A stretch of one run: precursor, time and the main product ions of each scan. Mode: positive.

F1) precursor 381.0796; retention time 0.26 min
abundant (over 25%)	156.077	352.197	381.079
less abundant (5 to 25%)	85.029	93.068	110.072	110.110	141.103	144.064	145.044	160.114	162.110	163.060	169.098	169.139	175.119	184.077	219.123	241.119	255.145	268.174	353.202

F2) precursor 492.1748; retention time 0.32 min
abundant (over 25%)	104.053	133.032	150.058
less abundant (5 to 25%)	102.055	130.051	148.059	151.060
low abundance (up to 5%)	105.058	130.087	134.036	135.028	145.050	152.054	163.061

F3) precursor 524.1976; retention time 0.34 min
abundant (over 25%)	136.076	165.054	182.081
less abundant (5 to 25%)	119.049	123.044	137.078	147.044	166.058	183.084
low abundance (up to 5%)	184.075

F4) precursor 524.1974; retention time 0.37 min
abundant (over 25%)	136.076	165.055	182.081
less abundant (5 to 25%)	119.049	123.044	137.080	147.044	166.057	183.085
low abundance (up to 5%)	91.055

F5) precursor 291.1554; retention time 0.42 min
abundant (over 25%)	110.072	156.077	235.071
less abundant (5 to 25%)	86.097	95.062	120.083	125.070	138.092	150.065	183.111	184.117	194.080	195.080	196.079	210.116	211.110	218.093	223.082	230.137	239.115	257.125	258.127

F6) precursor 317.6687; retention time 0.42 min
abundant (over 25%)	110.072	237.136
less abundant (5 to 25%)	116.070	125.071	166.059	169.135	171.075	181.109	194.077	196.060	200.101	201.086	207.086	209.137	219.123	220.107	220.124	224.118	252.109	253.093	265.131	270.123

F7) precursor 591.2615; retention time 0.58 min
abundant (over 25%)	189.087	217.082	243.134	244.093	330.167
less abundant (5 to 25%)	129.068	133.061	171.076	201.126	215.140	218.087	227.065	244.134	245.097	247.113	262.105	302.171	312.158	340.154	365.103	375.183	459.207

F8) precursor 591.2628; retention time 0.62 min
abundant (over 25%)	189.086	217.083	227.069	244.092	330.165
less abundant (5 to 25%)	86.097	116.072	133.061	171.075	201.122	215.139	218.084	226.086	229.118	243.134	247.107	262.103	284.163	312.154	358.172	375.186	459.214

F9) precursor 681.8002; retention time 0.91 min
abundant (over 25%)	650.800	651.302	672.805	681.800
less abundant (5 to 25%)	167.122	185.128	249.062	279.043	284.112	301.028	365.098	435.228	436.221	479.039	523.573	570.254	628.773	629.296	633.281	651.796	652.301	673.291

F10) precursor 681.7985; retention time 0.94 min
abundant (over 25%)	650.797	651.297	681.798
less abundant (5 to 25%)	114.058	139.124	185.125	284.122	365.113	382.082	406.664	521.257	624.765	632.792	640.693	651.796	652.299	658.795	659.823	660.287	672.794	673.300	673.799

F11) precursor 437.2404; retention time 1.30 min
abundant (over 25%)	136.075	169.132	171.149	226.118
less abundant (5 to 25%)	115.086	116.073	137.079	157.060	181.091	197.126	198.124	199.146	209.091	222.075	227.101	235.141	239.101	244.129	307.181	324.156	325.187	341.185

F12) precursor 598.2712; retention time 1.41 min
abundant (over 25%)	136.076	189.087	199.070	217.083	283.126	298.139
less abundant (5 to 25%)	120.067	144.068	190.088	218.097	235.142	236.143	263.136	265.116	266.099	270.144	272.121	299.144	316.149	317.144	348.161	550.756

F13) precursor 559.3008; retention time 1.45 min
abundant (over 25%)	197.102	214.129	296.170	462.245	559.302
less abundant (5 to 25%)	104.052	116.073	149.056	198.104	231.128	239.145	247.108	279.145	280.154	297.175	369.751	399.210	413.017	416.257	444.234	449.537	548.168

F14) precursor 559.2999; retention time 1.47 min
abundant (over 25%)	197.103	296.172	559.302
less abundant (5 to 25%)	95.070	116.070	155.081	172.108	198.103	203.125	214.126	220.102	247.110	268.176	285.202	286.209	312.212	313.202	379.102	416.242	417.239	444.231	462.241

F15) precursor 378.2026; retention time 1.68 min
abundant (over 25%)	136.076	235.145
less abundant (5 to 25%)	116.073	129.954	137.078
low abundance (up to 5%)	114.971	119.049	121.090	170.094	200.073	207.005	215.146	226.008	235.983	262.068	268.078	298.883	302.957	315.916	332.861	337.199	345.221

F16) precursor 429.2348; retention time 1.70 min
abundant (over 25%)	245.114
less abundant (5 to 25%)	147.115	150.954	156.102	157.131	170.063	172.096	185.942	201.085	209.072	217.119	228.129	230.020	235.143	246.117	271.167	295.055	321.966	327.100	340.138	344.947	393.967

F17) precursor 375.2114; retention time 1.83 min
abundant (over 25%)	136.075	214.143
less abundant (5 to 25%)	116.072	125.078	137.078	140.104	154.078	168.069	171.095	178.123	196.134	208.099	215.145	216.083	235.148	256.991	263.144	276.135	303.047	321.181	328.949	332.053

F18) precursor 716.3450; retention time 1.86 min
abundant (over 25%)	716.346
less abundant (5 to 25%)	102.057	129.103	130.088	147.112	213.085	245.079	260.194	310.102	328.119	439.157	457.156
low abundance (up to 5%)	195.076	215.135	246.070	329.109	389.247	429.161	459.152	510.366	671.356	699.334

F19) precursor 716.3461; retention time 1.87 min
abundant (over 25%)	716.348
less abundant (5 to 25%)	129.104	195.075	245.080	260.197	312.155	328.113	371.226	429.165	457.157
low abundance (up to 5%)	88.042	131.090	147.114	185.052	242.185	246.076	261.204	310.099	458.155	570.239	597.254	698.340

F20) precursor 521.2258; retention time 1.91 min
abundant (over 25%)	215.140	279.103
less abundant (5 to 25%)	104.052	129.063	148.063	200.107	203.057	216.140	217.135	231.100	233.097	243.133	261.085	280.103	368.098	388.025	416.077
low abundance (up to 5%)	197.131	346.879	389.088	407.455	492.210

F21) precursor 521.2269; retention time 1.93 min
abundant (over 25%)	170.119	197.128	215.140	279.099
less abundant (5 to 25%)	102.054	104.055	106.045	148.060	169.135	198.134	217.141	225.124	231.098	243.139	244.126	280.104	291.997	300.101	305.122	361.098	378.970	474.039

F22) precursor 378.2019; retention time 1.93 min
abundant (over 25%)	136.077
less abundant (5 to 25%)	114.058	116.072	117.074	136.105	137.078	149.008	149.063	182.087	196.134	214.141	215.147	219.038	226.123	233.122	261.126	267.070	271.090	321.182	322.182	355.660	358.210

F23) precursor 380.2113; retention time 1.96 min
abundant (over 25%)	136.075	175.119
less abundant (5 to 25%)	116.073	119.051	125.072	137.079	177.005	194.933	208.110	226.117	228.108	233.130	235.142	238.143	242.061	251.128	252.106	260.922	261.037	267.114	294.043	369.139

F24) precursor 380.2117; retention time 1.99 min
abundant (over 25%)	116.072	136.076	137.078	233.129	279.128
less abundant (5 to 25%)	118.067	119.049	146.061	161.061	179.093	193.123	196.061	198.122	225.101	235.143	251.126	263.130	269.124	286.152	296.048	303.179	339.147

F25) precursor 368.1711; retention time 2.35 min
abundant (over 25%)	302.146
less abundant (5 to 25%)	115.086	129.102	155.046	184.080	209.067	213.161	229.088	231.116	239.105	246.091	253.122	254.057	256.114	267.110	271.054	287.147	293.137	306.072	331.140	350.140	359.656

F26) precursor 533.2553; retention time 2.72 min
abundant (over 25%)	129.102	130.086	172.116	217.138	226.155	245.132	472.251	521.236
less abundant (5 to 25%)	84.083	147.114	171.147	185.097	185.169	198.123	199.148	213.158	218.141	262.141	295.176	471.749	474.222	520.739

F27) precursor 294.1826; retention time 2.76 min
abundant (over 25%)	84.081	130.086	147.114	169.133	197.129	260.197
less abundant (5 to 25%)	104.052	129.102	153.101	170.134	185.167	242.186	252.171
low abundance (up to 5%)	124.077	125.071	131.088	148.121	181.097	186.166	198.130	213.157	225.159

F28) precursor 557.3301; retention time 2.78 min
abundant (over 25%)	199.181	217.119	227.175	292.130
less abundant (5 to 25%)	136.075	149.076	169.133	182.082	212.103	218.122	228.137	247.108	255.098	260.108	293.118	294.122	297.110	310.138	313.149	314.131	331.162	341.218

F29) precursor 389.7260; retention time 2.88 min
abundant (over 25%)	183.149	226.119
less abundant (5 to 25%)	115.086	130.049	147.079	181.098	182.076	182.102	197.127	198.122	209.091	227.105	244.127	262.153	305.156	306.162	307.176	322.180	323.185	325.184
low abundance (up to 5%)	280.166	290.150

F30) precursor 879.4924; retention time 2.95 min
abundant (over 25%)	226.118	345.176	535.323	879.493
less abundant (5 to 25%)	197.129	211.143	325.187	346.182	422.237	436.254	507.328	536.326	555.312
low abundance (up to 5%)	183.151	323.170	326.199	339.203	437.257	508.333	556.314	662.341	683.375

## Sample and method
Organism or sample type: Homo sapiens
Instrument: maXis
Extract: methanol-water (4:1)
Clinical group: healthy
Method: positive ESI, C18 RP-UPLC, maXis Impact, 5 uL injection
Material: breast milk
Accession: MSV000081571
